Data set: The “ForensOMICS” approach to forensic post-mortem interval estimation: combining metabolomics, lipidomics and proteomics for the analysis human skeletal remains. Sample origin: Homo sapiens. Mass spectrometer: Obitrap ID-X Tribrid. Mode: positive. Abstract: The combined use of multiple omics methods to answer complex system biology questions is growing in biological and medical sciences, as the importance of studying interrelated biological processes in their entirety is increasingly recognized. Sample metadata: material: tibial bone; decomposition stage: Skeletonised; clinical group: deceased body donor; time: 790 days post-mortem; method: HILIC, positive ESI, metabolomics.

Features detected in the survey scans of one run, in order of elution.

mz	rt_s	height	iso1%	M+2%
467.3000	235	8.0e4	-	-
411.2231	235	8.0e4	-	-
572.9316	235	6.9e4	-	-
243.1330	235	6.5e4	-	-
343.1368	235	6.2e4	-	-
553.0185	235	6.1e4	-	-
343.1969	235	6.0e4	-	-
815.0751	235	5.8e4	-	-
464.4298	235	5.8e4	-	-
321.1542	235	5.6e4	-	-
514.3892	235	5.5e4	-	-
408.3677	235	5.5e4	-	-
666.4203	235	5.1e4	-	-
892.5389	235	5.0e4	-	-
519.0407	235	5.0e4	-	-
284.1231	235	4.8e4	-	-
103.0862	235	4.4e4	-	-
146.1170	235	3.3e5	-	-
392.1901	235	2.8e5	17	-
200.1023	235	2.1e5	-	-
209.0913	235	1.7e5	-	-
792.5607	235	1.6e5	-	-
457.2397	235	1.6e5	-	-
538.0095	235	1.3e5	-	-
229.1175	235	1.3e5	-	-
778.5440	235	1.1e5	-	-
444.2444	235	1.1e5	-	-
797.4945	235	1.1e5	-	-
721.5046	235	1.0e5	74	-
244.1534	235	8.2e4	-	-
157.0966	235	8.1e4	-	-
245.0946	235	7.7e4	-	-
155.0810	235	7.2e4	-	-
248.0998	235	7.1e4	-	-
539.7169	235	6.0e4	-	-
651.4542	235	5.9e4	-	-
644.4072	235	5.4e4	-	-
201.1227	235	5.2e4	-	-
716.4349	235	5.2e4	-	-
245.1598	235	4.9e4	-	-
385.3784	235	4.7e4	-	-
392.7481	235	4.5e4	-	-
506.2207	235	4.5e4	-	-
183.0757	236	2.1e5	-	-
251.0994	236	1.6e5	-	-
182.0917	236	1.0e5	-	-
296.1211	236	7.7e4	-	-
337.1473	236	5.2e4	-	-
304.1280	236	4.8e4	-	-
181.0965	236	4.6e4	-	-
255.1120	236	1.0e5	-	-
356.1921	236	6.0e4	-	-
256.1283	238	9.1e4	-	-
402.2455	238	4.7e4	-	-
228.1335	238	2.3e5	-	-
835.5836	238	2.3e5	-	-
140.0524	238	2.0e5	-	-
228.1586	238	2.0e5	-	-
344.1921	238	1.7e5	-	-
396.2235	238	1.7e5	-	-
161.1068	238	1.7e5	-	-
378.1764	238	1.5e5	-	-
300.1907	238	1.4e5	-	-
353.1811	238	9.6e4	-	-
113.0705	238	8.9e4	-	-
298.1388	238	8.8e4	-	-
320.1207	238	7.5e4	-	-
708.5095	238	7.4e4	-	-
343.1604	238	7.0e4	-	-
436.3987	238	6.8e4	-	-
494.3176	238	6.6e4	-	-
436.2160	238	6.5e4	-	-
859.1015	238	5.7e4	-	-
259.1391	238	5.6e4	-	-
454.2765	238	5.5e4	-	-
445.7887	238	5.5e4	-	-
418.1692	238	5.0e4	-	-
627.4347	238	5.0e4	-	-
430.2641	238	4.9e4	-	-
887.6060	238	4.8e4	-	-
511.8268	238	4.7e4	-	-
385.2076	238	4.7e4	-	-
121.0392	238	4.6e4	-	-
137.1068	238	4.6e4	-	-
250.1154	239	1.1e5	-	-
305.1561	239	8.4e4	-	-
349.1826	239	7.4e4	-	-
393.2092	239	7.1e4	-	-
365.1429	239	6.8e4	-	-
199.1070	239	6.2e4	-	-
341.1810	239	6.0e4	-	-
280.1261	239	5.7e4	-	-
198.1230	239	5.7e4	-	-
529.2968	239	5.3e4	-	-
437.2352	239	5.2e4	-	-
266.1103	239	2.5e5	11	-
178.1081	239	9.4e4	-	-
418.2055	239	8.2e4	-	-
203.0397	239	5.7e4	-	-
555.8533	239	5.5e4	-	-
598.4180	239	5.4e4	-	-
429.2450	239	5.2e4	-	-
745.5840	239	5.0e4	-	-
211.1070	239	5.0e4	-	-
226.0678	240	1.2e5	-	-
765.5506	240	6.2e4	-	-
295.1367	240	6.2e4	-	-
713.0074	240	6.0e4	-	-
732.4588	240	5.4e4	-	-
602.9422	240	5.1e4	-	-
363.1633	240	5.1e4	-	-
685.5635	240	5.0e4	-	-
131.0810	241	7.5e4	-	-
241.0964	241	6.2e4	-	-
382.2080	242	5.9e4	-	-
219.1121	242	5.7e4	-	-
764.5468	242	9.0e4	-	-
103.0992	243	1.5e5	-	-
280.0894	243	9.4e4	-	-
258.1075	243	4.7e4	-	-
555.3118	244	1.2e5	-	-
820.0100	244	4.8e4	-	-
118.0857	244	2.8e5	-	-
203.1383	244	2.6e5	10	-
173.4608	244	2.1e5	-	-
756.5321	244	1.6e5	-	-
775.9841	244	1.2e5	-	-
577.3650	244	1.2e5	-	-
120.0803	244	1.0e5	-	-
401.2613	244	9.2e4	50	-
612.4249	244	8.3e4	-	-
594.9447	244	6.8e4	-	-
921.6887	244	6.7e4	-	-
213.1015	244	5.6e4	-	-
383.1916	244	5.1e4	-	-
415.2181	244	4.9e4	-	-
519.0414	244	4.4e4	-	-
158.0242	245	2.2e5	-	-
160.1200	245	1.3e5	-	-
143.0808	245	9.7e4	-	-
159.5348	245	8.3e4	-	-
274.1388	245	6.5e4	-	-
119.0156	245	4.6e4	-	-
464.6327	245	4.5e4	-	-
160.6796	246	1.8e5	-	-
159.5384	246	1.7e5	-	-
161.1144	246	1.6e5	-	-
160.1255	246	6.2e4	-	-
627.0999	246	6.1e4	78	-
731.4566	247	1.7e5	-	-
822.5544	247	9.1e4	67	-
141.1129	247	8.6e4	-	-
533.8406	247	8.1e4	-	-
622.3945	247	6.4e4	-	-
789.6107	247	6.3e4	-	-
866.5962	247	4.8e4	-	-
625.7267	247	4.7e4	-	-
112.0864	248	1.3e5	-	-
144.1126	248	1.3e5	-	-
636.4441	248	8.6e4	-	-
538.3435	248	8.2e4	-	-
644.4069	248	6.6e4	-	-
346.1388	248	6.2e4	-	-
208.1185	248	6.1e4	-	-
597.0448	248	5.2e4	-	-
332.1263	248	5.0e4	-	-
611.7212	248	5.0e4	-	-
292.1262	250	2.8e5	16	-
424.2183	250	8.4e4	-	-
385.1477	250	6.7e4	-	-
133.0313	251	1.7e5	-	-
777.5414	252	3.1e5	-	-
836.0838	252	2.8e5	-	-
756.0305	252	2.7e5	18	-
200.1638	252	2.2e5	-	-
772.6118	252	2.2e5	-	-
992.7412	252	2.1e5	52	-
858.0973	252	2.1e5	-	-
800.0560	252	2.0e5	-	-
728.5858	252	1.9e5	-	-
646.4667	252	1.9e5	-	-
879.6091	252	1.8e5	84	-
643.9058	252	1.8e5	-	-
949.7190	252	1.8e5	-	-
709.9446	252	1.7e5	-	-
602.4407	252	1.5e5	-	-
528.4048	252	1.5e5	-	-
797.9959	252	1.4e5	-	-
905.6932	252	1.3e5	32	-
611.3856	252	1.3e5	-	-
901.6221	252	1.3e5	-	-
328.1966	252	1.3e5	-	-
822.0691	252	1.2e5	55	-
385.2077	252	1.1e5	-	-
441.2446	252	1.1e5	-	-
567.3597	252	1.1e5	-	-
389.2569	252	1.1e5	-	-
740.4608	252	1.1e5	-	-
511.3257	252	1.1e5	35	-
865.5926	252	1.0e5	-	-
